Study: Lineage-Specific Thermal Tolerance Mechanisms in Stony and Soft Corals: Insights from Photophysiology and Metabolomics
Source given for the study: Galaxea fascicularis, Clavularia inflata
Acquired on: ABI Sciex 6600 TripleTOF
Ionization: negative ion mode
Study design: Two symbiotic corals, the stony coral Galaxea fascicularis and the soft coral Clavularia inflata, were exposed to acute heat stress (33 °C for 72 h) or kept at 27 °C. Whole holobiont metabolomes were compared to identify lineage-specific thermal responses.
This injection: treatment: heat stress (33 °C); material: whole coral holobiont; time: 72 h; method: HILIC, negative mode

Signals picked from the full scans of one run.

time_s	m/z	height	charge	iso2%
185	522.3895	4.6e3	-	-
185	363.0762	3.8e3	-	-
185	447.2576	2.7e3	-	-
186	514.2833	3.2e4	-	-
186	506.3232	1.9e4	-	-
186	687.5072	1.9e4	1	-
186	1067.7102	1.9e4	-	-
186	243.0180	1.7e4	-	-
186	367.2105	1.5e4	-	-
186	327.1080	1.3e4	-	-
186	173.0090	1.2e4	-	-
186	507.3461	1.1e4	-	-
186	311.0075	1.1e4	-	-
186	134.8941	1.0e4	-	-
186	399.2605	9.0e3	-	-
186	626.2224	8.7e3	-	-
186	296.0436	8.2e3	-	-
186	948.5814	7.7e3	-	-
186	1003.6662	7.7e3	-	-
186	395.1021	7.6e3	-	-
186	611.2357	7.0e3	-	-
186	257.0426	6.9e3	-	-
186	624.2236	6.7e3	-	-
186	397.1857	5.8e3	-	-
186	192.9580	5.5e3	-	-
186	231.0196	5.2e3	-	-
186	477.2689	4.9e3	-	-
186	191.0193	4.9e3	-	-
186	625.2251	4.7e3	-	-
186	590.2571	4.4e3	-	-
186	504.2998	4.3e3	-	-
186	176.9801	4.2e3	-	-
186	640.2703	4.1e3	-	-
186	175.0067	3.9e3	-	-
186	444.1262	3.9e3	-	-
186	399.1991	3.8e3	-	-
186	377.0833	3.4e3	-	-
186	129.0189	2.8e3	-	-
186	505.3052	2.7e3	-	-
186	503.2836	2.6e3	-	-
186	211.0605	2.4e3	-	-
186	483.2435	2.4e3	-	-
186	596.4268	2.5e4	1	-
186	1039.6841	2.2e4	1	-
186	574.3356	1.8e4	-	-
186	1025.6340	1.8e4	-	-
186	255.2325	1.3e4	1	-
186	413.2745	1.2e4	-	-
186	226.9957	1.2e4	-	-
186	202.0272	1.1e4	-	-
186	603.3493	8.2e3	1	-
186	273.0550	7.8e3	-	-
186	371.0172	7.0e3	-	-
186	142.0503	6.4e3	-	-
186	383.2062	6.3e3	-	-
186	460.1755	6.0e3	-	-
186	148.0432	5.9e3	-	-
186	588.2567	5.1e3	-	-
186	449.2502	3.0e3	-	-
187	529.3113	2.9e4	-	-
187	213.0254	2.2e4	-	-
187	639.4831	6.3e3	-	-
187	134.0470	5.5e3	-	-
187	1054.7375	3.5e3	-	-
188	578.3801	2.9e4	1	-
188	1077.7784	2.0e4	1	-
188	524.2764	1.9e4	1	-
188	1061.7024	1.8e4	-	-
188	409.2340	1.5e4	-	-
188	537.3284	1.1e4	-	-
188	423.2851	8.0e3	-	-
188	526.2953	7.0e3	-	-
188	283.2633	7.0e3	-	-
188	551.3808	6.6e3	-	-
188	576.3319	5.6e3	-	-
188	1023.6432	5.6e3	-	-
188	671.4780	5.4e3	1	-
188	1038.6842	4.2e3	-	-
188	435.2438	3.5e3	-	-
188	186.0774	2.8e3	-	-
188	571.3866	2.8e4	-	-
188	696.3558	2.0e4	1	-
188	975.6374	1.9e4	1	15
188	989.6925	1.8e4	1	17
188	712.3350	1.7e4	1	-
188	710.4084	1.4e4	1	30
188	229.1551	1.2e4	-	-
188	638.3988	1.1e4	1	-
188	726.3863	1.1e4	-	-
188	650.3999	8.3e3	-	-
188	1011.6522	7.9e3	1	30
188	552.5815	6.8e3	1	-
188	973.6240	3.5e3	-	-
188	306.1373	2.9e3	-	-
188	414.2785	2.4e3	-	-
189	500.2765	3.1e4	1	8
189	753.4112	1.7e4	1	-
189	162.0227	1.5e4	-	-
189	282.0209	1.4e4	-	-
189	320.1169	1.1e4	-	-
